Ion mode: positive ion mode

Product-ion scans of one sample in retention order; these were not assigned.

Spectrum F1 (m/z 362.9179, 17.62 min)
strong (>30%): 225.053 226.951
medium (5-30%): 208.871 219.061 225.111 226.057 228.951 230.989 250.175 267.932 289.200 295.237 324.688 329.214 345.077 361.118
weak (<5%): 211.878 227.065

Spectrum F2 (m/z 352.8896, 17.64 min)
strong (>30%): 207.136 216.919 227.080 245.119 252.955 282.901 350.317
medium (5-30%): 225.060 226.049 233.107 268.257 270.952 290.926 297.147 322.186 335.280 336.276 336.301

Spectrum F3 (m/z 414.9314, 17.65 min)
strong (>30%): 226.953 413.276
medium (5-30%): 210.974 220.932 225.052 226.987 268.105 271.156 294.906 301.134 307.005 327.065 329.303 345.051 345.084 387.994 388.989 397.253

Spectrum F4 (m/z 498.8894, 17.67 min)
strong (>30%): 226.952
medium (5-30%): 225.050 293.038 294.940 361.028 362.930
weak (<5%): 200.953 226.058 226.986 227.953 228.953 228.957 283.183 288.926 356.909 430.916

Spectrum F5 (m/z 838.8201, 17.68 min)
strong (>30%): 226.951
medium (5-30%): 216.922 225.055 227.954 242.924 294.944 362.922 362.944 430.912 431.917 498.905 566.887 634.868 702.865
weak (<5%): 294.923 361.028 614.033 700.928

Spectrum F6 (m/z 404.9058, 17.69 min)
strong (>30%): 195.119 195.129 200.950 200.960 403.277
medium (5-30%): 197.145 245.253 271.010 305.044 317.022 338.953 339.128 339.154 347.343 359.000 359.305 374.045 402.368

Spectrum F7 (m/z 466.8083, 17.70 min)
strong (>30%): 226.951 245.117 246.118 283.175
medium (5-30%): 200.944 205.094 218.919 225.044 227.176 245.140 262.922 267.092 274.966 294.923 330.807 342.862 369.003 437.814

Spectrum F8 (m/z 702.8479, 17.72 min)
strong (>30%): 226.951 430.916
medium (5-30%): 216.930 225.050 226.983 227.953 242.932 294.948 327.010 361.027 361.040 362.930 496.998 498.900 564.997 566.895 566.948 634.888

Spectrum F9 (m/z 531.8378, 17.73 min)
strong (>30%): 225.050 226.953 471.800 489.813
medium (5-30%): 216.924 225.072 226.970 247.032 262.928 265.033 318.803 326.895 329.211 329.226 336.922 361.027 362.925 394.886

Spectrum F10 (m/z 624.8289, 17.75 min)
strong (>30%): 226.952
medium (5-30%): 200.956 216.926 225.052 225.071 247.032 265.042 282.972 288.926 327.014 352.897 354.894 362.928 404.915 420.882 425.023 444.957 490.873

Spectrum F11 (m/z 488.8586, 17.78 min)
strong (>30%): 216.925 226.953 352.897
medium (5-30%): 216.955 218.920 225.052 226.044 226.984 227.949 247.032 278.794 284.820 288.921 296.798 301.811 352.843 423.004 439.063

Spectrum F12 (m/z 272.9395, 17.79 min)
strong (>30%): 225.056
medium (5-30%): 197.078 203.178 205.955 212.172 216.101 217.875 220.932 223.078 226.222 229.085 255.134 256.255 257.270 264.181 271.078 271.136 271.207

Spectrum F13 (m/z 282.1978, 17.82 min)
strong (>30%): 202.049 250.182 251.184 280.096
medium (5-30%): 205.020 205.125 217.094 219.059 220.059 222.149 223.110 225.113 235.130 249.222 254.096 265.120 279.092 282.201

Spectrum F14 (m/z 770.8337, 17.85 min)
strong (>30%): 226.951
medium (5-30%): 216.921 225.048 226.970 362.927 429.018 430.915 498.902 566.897 634.884 702.864
weak (<5%): 200.949 225.061 226.053 226.995 227.953 288.927 361.024

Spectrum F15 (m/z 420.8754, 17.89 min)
strong (>30%): 216.922 218.924 225.055 226.951
medium (5-30%): 195.123 216.962 219.925 225.869 226.964 226.998 231.162 232.980 272.946 284.947 285.034 344.987 379.990 395.860

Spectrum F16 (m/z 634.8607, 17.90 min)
strong (>30%): 226.953 362.927 430.912
medium (5-30%): 200.957 216.927 225.054 226.055 293.039 361.030 362.032 431.908 498.908
weak (<5%): 203.089 242.920 268.898 335.819 434.971 457.895

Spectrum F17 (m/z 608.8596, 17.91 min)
strong (>30%): 200.953 225.053 226.950 336.928 404.918 472.901
medium (5-30%): 198.956 216.921 242.927 247.040 272.945 336.959 337.933 361.033 361.058 362.937 414.872 430.918

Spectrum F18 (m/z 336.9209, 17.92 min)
strong (>30%): 200.952 225.050 267.924
medium (5-30%): 197.071 204.952 206.106 213.170 225.065 234.875 242.890 245.109 246.122 252.955 254.882 274.846 277.221 289.257 298.933

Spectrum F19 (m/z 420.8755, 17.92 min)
strong (>30%): 216.925 226.953
medium (5-30%): 198.958 200.957 216.937 216.979 218.936 226.973 239.148 249.885 257.912 284.959 288.955 336.874 351.000 362.859 405.318 418.253

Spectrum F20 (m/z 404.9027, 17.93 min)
strong (>30%): 200.953
medium (5-30%): 199.147 207.114 216.921 220.937 226.948 227.157 229.990 240.995 267.884 305.153 306.969 327.303 331.267 358.212 362.827 376.314 377.372

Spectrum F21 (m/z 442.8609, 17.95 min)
strong (>30%): 225.055 226.951 238.896 306.894 344.986 428.800 441.298
medium (5-30%): 216.889 226.998 263.142 265.173 271.824 289.922 290.944 313.231 319.934 334.860 346.321

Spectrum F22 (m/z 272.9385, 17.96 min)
strong (>30%): 225.053
medium (5-30%): 197.016 199.093 200.861 201.126 202.076 209.042 211.141 214.123 217.013 226.058 226.212 235.875 241.087 245.126 254.252 256.265 271.113

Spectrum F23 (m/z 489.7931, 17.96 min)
strong (>30%): 216.926 226.955
medium (5-30%): 218.921 221.141 225.055 286.919 288.922 288.945 318.801 327.014 382.812 395.021 422.858 422.885 422.987 424.017 447.894 471.793

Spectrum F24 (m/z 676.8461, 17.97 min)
strong (>30%): 200.952 226.950 404.919 430.909
medium (5-30%): 200.969 215.901 220.929 225.055 242.927 265.053 306.897 336.922 362.912 362.926 472.910 473.909 495.271 540.895

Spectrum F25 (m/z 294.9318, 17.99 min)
strong (>30%): 203.071 225.054 226.953
medium (5-30%): 197.891 203.104 204.068 221.115 225.090 226.058 226.989 227.074 228.951 249.911 253.883 255.036 256.890 264.089 293.236

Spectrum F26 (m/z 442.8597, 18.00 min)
strong (>30%): 226.953 238.908
medium (5-30%): 208.878 208.920 209.884 211.234 226.999 228.081 240.907 247.172 260.884 261.147 296.883 299.275 306.858 344.977 344.990 396.897

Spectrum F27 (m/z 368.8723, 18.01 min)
strong (>30%): 232.907 232.920 245.117 254.899 367.112
medium (5-30%): 197.978 216.980 225.045 227.157 245.994 248.961 251.193 254.924 270.977 286.877 300.895 307.006 310.158

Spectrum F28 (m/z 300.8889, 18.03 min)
strong (>30%): 245.120
medium (5-30%): 195.915 202.008 207.136 217.198 219.190 231.085 232.917 258.982 261.011 270.063 272.218 284.146 284.965 285.099 299.230 299.243 299.352

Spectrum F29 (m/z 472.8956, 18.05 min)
strong (>30%): 200.953 226.952 294.922
medium (5-30%): 197.888 200.153 208.952 220.930 226.890 268.904 270.985 327.949 336.908 336.932 383.801 402.881 413.252 428.798 454.309

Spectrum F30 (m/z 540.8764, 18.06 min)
strong (>30%): 200.953 226.951 336.928
medium (5-30%): 203.074 225.056 294.922 294.941 311.042 327.191 327.206 330.845 361.031 381.801 402.811 404.905 404.922 469.835 489.817

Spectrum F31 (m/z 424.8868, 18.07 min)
strong (>30%): 245.118
medium (5-30%): 203.072 226.950 239.153 245.133 246.122 288.924
weak (<5%): 198.964 203.092 204.113 220.934 220.949 245.177 288.947 300.911 357.149 359.096 394.753

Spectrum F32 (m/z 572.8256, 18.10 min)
strong (>30%): 226.952 232.906 300.892 336.801 426.798 436.871 471.795 489.804
medium (5-30%): 225.055 254.897 301.212 307.799 368.879 467.841 471.816 485.852 487.807 570.453

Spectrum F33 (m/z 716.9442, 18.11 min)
strong (>30%): 226.951
medium (5-30%): 200.948 200.959 226.985 232.906 242.930 308.890 320.901 361.023 377.004 430.912 444.884 472.778 494.830 514.863 578.801 633.843 650.877

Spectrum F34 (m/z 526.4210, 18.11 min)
strong (>30%): 226.953 327.201
medium (5-30%): 198.958 225.057 239.123 242.925 256.960 264.904 268.901 275.889 303.801 306.902 320.966 322.969 336.801 344.790 350.928 439.873

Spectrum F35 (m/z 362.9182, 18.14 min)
strong (>30%): 225.054 226.956 294.879
medium (5-30%): 200.853 207.877 218.907 225.074 225.916 226.048 226.987 248.944 259.998 262.909 273.875 282.878 290.924 294.942 352.921

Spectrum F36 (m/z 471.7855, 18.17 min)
strong (>30%): 200.951 226.889 226.948 250.893 294.918 336.929
medium (5-30%): 204.914 225.056 267.080 268.911 284.179 284.887 301.817 337.866 355.898 382.932 413.256 469.358

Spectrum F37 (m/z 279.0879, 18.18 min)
strong (>30%): 201.046 219.057
medium (5-30%): 197.012 201.061 202.047 202.930 205.029 210.994 218.034 219.034 219.955 221.021 231.024 250.185 259.179 263.167 277.171 277.227

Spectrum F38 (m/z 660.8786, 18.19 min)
strong (>30%): 226.953
medium (5-30%): 216.916 225.056 226.896 228.959 242.921 267.925 272.954 288.918 311.050 387.980 430.904 446.374 457.849 505.949 585.846 592.935 650.895

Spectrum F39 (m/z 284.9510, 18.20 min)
strong (>30%): 198.967 199.047 201.052 201.165 208.975 213.953 221.150 223.062 229.083 237.201 240.235 245.119 251.208 252.067 253.106 256.892 267.288 283.220

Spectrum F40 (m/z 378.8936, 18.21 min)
strong (>30%): 226.897 337.975
medium (5-30%): 195.130 197.905 208.885 218.871 219.882 222.860 236.875 236.979 239.905 250.085 252.953 297.939 303.682 330.900 336.001 338.979

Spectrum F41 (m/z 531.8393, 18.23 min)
strong (>30%): 226.950 318.796 336.802 489.812
medium (5-30%): 198.959 226.900 267.928 272.942 287.834 288.922 329.208 354.806 381.793 381.807 398.834 426.805 471.800 485.854

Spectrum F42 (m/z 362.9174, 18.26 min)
strong (>30%): 225.052 226.946 227.957 290.704 305.945
medium (5-30%): 195.025 201.878 208.880 226.908 228.870 228.898 235.875 251.045 268.905 292.932 316.129 323.096 337.979

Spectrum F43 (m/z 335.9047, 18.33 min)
strong (>30%): 208.887 215.899 226.891 236.879 254.886 267.097
medium (5-30%): 196.926 215.146 216.957 229.918 231.921 234.863 242.073 253.881 260.156 277.913 285.213 300.067

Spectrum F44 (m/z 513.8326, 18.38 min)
strong (>30%): 226.952 267.926 308.879 322.990 327.207 336.818 336.830 362.923 381.790 381.796 417.899 426.794 453.782 471.789 489.809
medium (5-30%): 198.958 285.810 326.814

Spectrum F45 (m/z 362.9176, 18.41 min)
strong (>30%): 226.898 226.949 236.881 294.875
medium (5-30%): 225.051 230.866 231.006 231.094 234.863 254.894 263.247 275.901 281.898 304.942 306.846 323.961 341.237 351.950

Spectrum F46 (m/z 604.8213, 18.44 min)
strong (>30%): 226.952
medium (5-30%): 200.955 236.885 242.196 254.887 256.186 262.921 294.922 294.943 312.953 398.832 398.866 415.262 436.198 442.858 471.796 475.889 536.845

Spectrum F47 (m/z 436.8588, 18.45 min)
strong (>30%): 239.151 300.895
medium (5-30%): 195.016 226.952 232.906 232.921 240.157 254.907 300.911 300.947 301.918 303.986 305.148 317.665 322.885 322.906 338.954 379.015

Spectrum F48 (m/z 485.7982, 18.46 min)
strong (>30%): 199.127 200.952 226.899 226.954 226.966 280.898 283.181 284.186 311.130 348.883 363.793 372.877 381.768 416.936 426.793 439.060 444.793 471.788

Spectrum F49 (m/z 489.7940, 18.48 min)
strong (>30%): 226.955 274.953 288.917 324.890 328.838 336.804 350.904 362.918 373.948 391.346 471.789 471.805
medium (5-30%): 205.083 216.923 251.929 260.927 314.848 318.818

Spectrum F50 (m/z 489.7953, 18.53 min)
strong (>30%): 226.952 226.965 267.040 272.948 288.924
medium (5-30%): 254.149 279.006 284.885 284.956 305.862 316.970 347.935 380.859 381.804 388.832 418.885 422.866 426.274

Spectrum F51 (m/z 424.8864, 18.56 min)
strong (>30%): 220.936 220.951 239.148 245.117 288.920 306.845 327.022 354.872
medium (5-30%): 205.079 218.864 245.068 247.112 264.846 276.898 282.870 294.885 335.073 355.843

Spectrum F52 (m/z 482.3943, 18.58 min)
strong (>30%): 283.178
medium (5-30%): 218.878 226.950 269.882 280.889 282.881 284.187 284.804 286.893 294.811 301.102 306.852 323.804 338.936 350.859 373.963 387.984 465.361

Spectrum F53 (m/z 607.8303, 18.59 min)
strong (>30%): 208.108 221.076 226.952 253.945 272.941 336.869 336.937 362.939 400.898 404.918 472.903 478.829 482.868 489.809 492.134
medium (5-30%): 358.873 504.762 551.694

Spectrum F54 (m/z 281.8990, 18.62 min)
strong (>30%): 280.097
medium (5-30%): 202.050 203.117 214.094 216.880 220.055 221.950 225.042 226.966 242.955 243.143 250.173 264.246 270.856 279.083 279.172 280.150 280.168

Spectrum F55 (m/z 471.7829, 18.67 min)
strong (>30%): 200.955 294.920
medium (5-30%): 198.948 208.883 208.905 218.883 222.859 236.875 238.895 248.898 288.920 294.942 304.915 305.925 306.898 336.927 379.024 404.801

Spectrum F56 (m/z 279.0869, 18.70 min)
strong (>30%): 201.048 219.059
medium (5-30%): 196.004 196.990 197.046 201.026 202.058 203.000 203.076 203.098 203.939 204.004 205.019 219.076 224.145 241.114 252.087 256.954

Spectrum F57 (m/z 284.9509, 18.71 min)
strong (>30%): 202.897 203.910 209.135 214.235 219.165 219.267 221.009 225.913 227.984 241.059 243.872 244.898 254.968 254.982 264.973 267.183 270.859 282.199

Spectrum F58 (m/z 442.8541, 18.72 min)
strong (>30%): 226.952
medium (5-30%): 223.147 238.903 249.977 252.130 260.887 262.894 272.939 306.853 322.920 329.294 342.233 342.953 344.985 352.984 371.778 426.792 441.303

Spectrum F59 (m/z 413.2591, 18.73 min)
strong (>30%): 212.056 213.095 229.092 232.903 235.895 267.100 268.034 269.010 276.842 298.849 303.901 322.857 331.175 339.893 344.687 363.198 366.851 377.247

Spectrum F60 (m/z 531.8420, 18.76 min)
strong (>30%): 199.133 226.950 294.923 301.803 308.798 325.803 329.218 330.809 336.802 426.799 471.796 487.810 489.814 490.808
medium (5-30%): 254.882 318.782 471.867 503.816

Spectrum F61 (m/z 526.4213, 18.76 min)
strong (>30%): 225.924 226.951 262.872 312.823 327.203 389.881 489.806 509.414
medium (5-30%): 315.991 354.911 374.809 396.863 408.026 433.845 464.884 478.818 482.839 485.811

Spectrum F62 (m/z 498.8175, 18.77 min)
strong (>30%): 226.950
medium (5-30%): 198.952 217.047 268.897 283.182 303.682 345.208 360.923 362.868 362.920 365.857 399.851 400.913 406.907 423.863 428.816 440.874 485.809

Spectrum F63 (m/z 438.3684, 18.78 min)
strong (>30%): 232.908 239.149
medium (5-30%): 226.196 240.152 240.166 246.893 253.952 260.954 263.165 301.219 304.899 311.216 324.834 348.095 350.787 350.843 353.839 379.274

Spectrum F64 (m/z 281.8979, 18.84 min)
strong (>30%): 250.176 280.095
medium (5-30%): 201.046 202.046 203.073 205.015 217.126 219.018 220.060 221.043 224.159 234.197 240.038 247.061 263.197 266.280 273.063 280.122

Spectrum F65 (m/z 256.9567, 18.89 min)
strong (>30%): 195.134 197.035 197.190 198.189 198.961 211.058 213.015 214.973 216.099 217.065 221.150 226.097 226.192 238.218 239.069 239.185 245.066 255.063

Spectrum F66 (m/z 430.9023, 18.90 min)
strong (>30%): 226.953 294.881
medium (5-30%): 225.055 236.934 281.726 288.898 290.850 294.866 294.906 306.851 331.924 332.922 335.922 338.858 359.122 362.878 371.156 376.989

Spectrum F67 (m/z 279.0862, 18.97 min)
strong (>30%): 201.048 219.056
medium (5-30%): 195.997 199.036 201.034 201.085 201.109 202.049 203.004 203.017 203.028 205.020 205.086 213.932 218.025 219.075 259.164 277.212

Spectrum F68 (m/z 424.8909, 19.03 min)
strong (>30%): 220.935 239.151 245.116 288.926 331.923
medium (5-30%): 195.124 222.861 225.097 229.113 233.891 241.147 246.119 278.901 290.919 316.894 364.892 369.171 409.201

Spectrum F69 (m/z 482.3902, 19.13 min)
strong (>30%): 283.176
medium (5-30%): 194.937 216.975 217.871 263.940 272.946 278.898 303.842 336.691 339.884 354.911 362.195 366.892 383.334 383.798 421.820 425.996 471.787

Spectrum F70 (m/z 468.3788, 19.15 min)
strong (>30%): 283.174
medium (5-30%): 221.139 223.080 226.959 246.946 262.914 283.215 284.178 291.185 316.877 357.783 394.804 407.003 420.830 426.789 435.821 446.811 459.918

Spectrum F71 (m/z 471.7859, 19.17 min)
strong (>30%): 200.953 226.950 288.924 294.918
medium (5-30%): 218.874 239.900 266.945 268.920 330.809 346.929 352.791 353.905 353.945 378.885 382.348 469.308 469.327 469.347

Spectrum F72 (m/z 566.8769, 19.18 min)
strong (>30%): 226.948 362.927 371.228
medium (5-30%): 200.957 250.950 286.971 294.934 294.943 306.855 370.900 375.794 387.936 430.836 430.917 430.936 449.877 496.820 564.606

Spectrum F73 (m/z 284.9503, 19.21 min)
strong (>30%): 197.128 215.011 216.936 224.115 224.957 225.143 226.963 227.037 232.875 233.111 235.140 240.992 241.092 245.958 251.183 255.007 274.993 283.125

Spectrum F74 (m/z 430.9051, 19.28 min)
strong (>30%): 226.952
medium (5-30%): 226.051 226.980 254.088 292.867 292.931 294.873 294.888 300.906 312.308 324.807 335.269 362.866 364.298 402.949 415.257 420.887 429.380
